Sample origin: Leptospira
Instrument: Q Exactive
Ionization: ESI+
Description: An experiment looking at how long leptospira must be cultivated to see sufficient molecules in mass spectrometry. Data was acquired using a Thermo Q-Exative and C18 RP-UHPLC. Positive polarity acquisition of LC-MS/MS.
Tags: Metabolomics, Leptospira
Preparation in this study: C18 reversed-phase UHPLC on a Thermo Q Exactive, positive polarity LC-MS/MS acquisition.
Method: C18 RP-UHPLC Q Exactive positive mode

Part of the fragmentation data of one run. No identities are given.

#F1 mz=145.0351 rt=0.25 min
#Mass INTENSITY
84.960 61
97.008 6
99.044 6
102.970 14
120.981 6
121.966 21
122.019 100

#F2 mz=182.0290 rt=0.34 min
#Mass INTENSITY
72.937 7
90.948 4
113.964 71
116.966 10
130.982 16
131.974 31
141.959 15
144.997 13
156.998 8
158.017 4
159.013 100
159.969 16
160.014 6

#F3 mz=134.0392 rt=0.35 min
#Mass INTENSITY
56.965 16
74.931 7
78.997 5
84.960 100
91.023 4
93.013 5
97.008 39
102.013 7
102.970 24
111.023 71
120.024 99
120.981 9
134.039 43

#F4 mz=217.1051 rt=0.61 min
#Mass INTENSITY
105.034 37
128.951 11
146.961 4
155.070 7
173.081 5
176.933 8
176.971 27
193.948 9
194.943 100
194.982 9
197.012 10
212.955 8
217.105 83

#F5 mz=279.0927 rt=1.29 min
#Mass INTENSITY
57.070 3
80.948 29
84.960 25
149.023 54
200.918 8
214.867 4
218.929 7
219.057 17
228.913 19
232.878 5
237.908 8
240.026 4
246.924 7
255.874 4
256.882 15
256.908 19
274.917 4
279.092 100

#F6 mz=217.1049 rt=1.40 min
#Mass INTENSITY
105.033 32
128.951 13
176.933 7
176.972 20
193.948 10
194.943 100
197.012 11
199.997 8
212.954 8
217.105 70

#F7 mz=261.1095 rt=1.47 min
#Mass INTENSITY
57.070 29
84.960 25
90.976 9
92.072 5
205.121 9
237.909 41
261.108 100

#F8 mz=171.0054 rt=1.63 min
#Mass INTENSITY
90.903 11
99.003 8
122.019 50
125.961 6
130.967 9
131.930 14
132.004 21
148.977 19
149.940 33
150.014 100

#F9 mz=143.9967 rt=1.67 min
#Mass INTENSITY
56.965 11
70.013 16
79.018 98
84.960 100
88.023 53
102.970 24
120.024 11
120.981 10
121.966 8
122.019 28

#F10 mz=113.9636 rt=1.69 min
#Mass INTENSITY
71.029 100
72.937 51
80.035 24
81.014 4
90.948 23
96.081 4
100.024 4
108.958 5
113.964 6

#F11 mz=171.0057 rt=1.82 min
#Mass INTENSITY
90.903 10
99.003 9
122.019 55
125.961 4
130.967 8
131.930 11
132.004 22
148.977 16
149.940 30
150.014 100

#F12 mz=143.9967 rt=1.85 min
#Mass INTENSITY
56.965 11
70.013 16
79.018 100
84.960 60
88.023 50
102.970 13
120.024 7
120.981 6
121.966 7
122.019 19

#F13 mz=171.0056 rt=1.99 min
#Mass INTENSITY
67.055 5
90.903 8
99.003 9
109.101 8
122.019 51
130.966 7
131.930 9
132.004 19
148.977 14
149.940 26
150.014 100

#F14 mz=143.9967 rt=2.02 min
#Mass INTENSITY
56.965 11
70.013 16
79.018 100
84.960 43
88.023 48
102.970 9
120.024 6
120.981 4
121.966 7
122.019 18

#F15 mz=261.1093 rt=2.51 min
#Mass INTENSITY
56.965 6
57.070 8
70.941 5
84.960 12
90.977 59
103.991 6
139.928 6
198.148 8
237.909 29
242.797 7
261.107 100

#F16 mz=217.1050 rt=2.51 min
#Mass INTENSITY
80.948 10
105.033 76
116.002 5
128.951 16
134.887 13
146.962 13
151.938 4
151.979 5
152.897 11
152.974 11
153.976 14
155.071 5
170.984 10
171.987 5
173.081 5
176.972 53
194.943 19
194.983 19
197.012 26
198.185 4
215.024 4
217.105 100

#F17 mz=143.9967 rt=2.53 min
#Mass INTENSITY
56.965 11
70.013 16
79.018 100
84.960 17
88.023 46
121.966 8
122.019 10

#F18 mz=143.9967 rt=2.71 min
#Mass INTENSITY
56.965 10
70.013 16
79.018 100
84.960 12
88.023 45
121.966 7
122.019 8

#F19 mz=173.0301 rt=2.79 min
#Mass INTENSITY
90.903 7
99.003 9
122.019 54
131.930 7
132.004 18
148.977 8
149.941 20
150.014 100

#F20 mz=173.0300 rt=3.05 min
#Mass INTENSITY
90.903 7
99.003 9
122.019 54
131.930 7
132.004 22
148.977 8
149.940 19
150.014 100

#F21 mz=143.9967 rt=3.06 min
#Mass INTENSITY
56.965 10
70.013 17
79.018 100
84.960 7
88.023 44
121.966 7
122.019 5

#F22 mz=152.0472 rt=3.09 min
#Mass INTENSITY
56.965 5
59.073 4
79.018 23
87.004 13
88.004 14
88.023 100
97.010 9
97.028 29
100.024 5
111.968 7
113.964 6
128.019 9
152.047 17

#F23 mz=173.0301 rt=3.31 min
#Mass INTENSITY
90.903 6
99.003 9
122.019 56
131.930 6
132.004 23
148.977 5
149.940 21
150.014 100

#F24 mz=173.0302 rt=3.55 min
#Mass INTENSITY
88.039 4
88.076 5
90.903 7
99.003 8
122.019 52
131.930 7
132.004 18
148.977 6
149.941 20
150.014 100

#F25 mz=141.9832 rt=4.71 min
#Mass INTENSITY
56.965 7
70.013 16
79.018 100
88.023 55

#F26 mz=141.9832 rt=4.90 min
#Mass INTENSITY
56.965 8
70.013 15
79.018 100
88.023 61

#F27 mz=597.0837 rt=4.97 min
#Mass INTENSITY
53.675 5
71.145 5
74.587 5
80.948 22
118.460 6
119.172 6
243.705 6
374.348 6
597.083 100

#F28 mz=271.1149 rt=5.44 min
#Mass INTENSITY
57.070 5
69.070 5
69.919 4
71.086 7
80.948 5
81.070 5
82.945 5
96.039 4
104.892 4
108.864 4
124.087 4
172.085 5
271.116 100

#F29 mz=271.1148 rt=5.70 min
#Mass INTENSITY
57.070 8
60.083 7
162.997 8
184.889 54
224.235 7
230.140 14
264.165 7
271.115 100

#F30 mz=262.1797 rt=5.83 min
#Mass INTENSITY
58.066 16
80.948 100
184.889 15
262.180 59

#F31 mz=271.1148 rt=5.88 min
#Mass INTENSITY
53.047 3
100.100 4
184.889 38
230.141 5
271.115 100
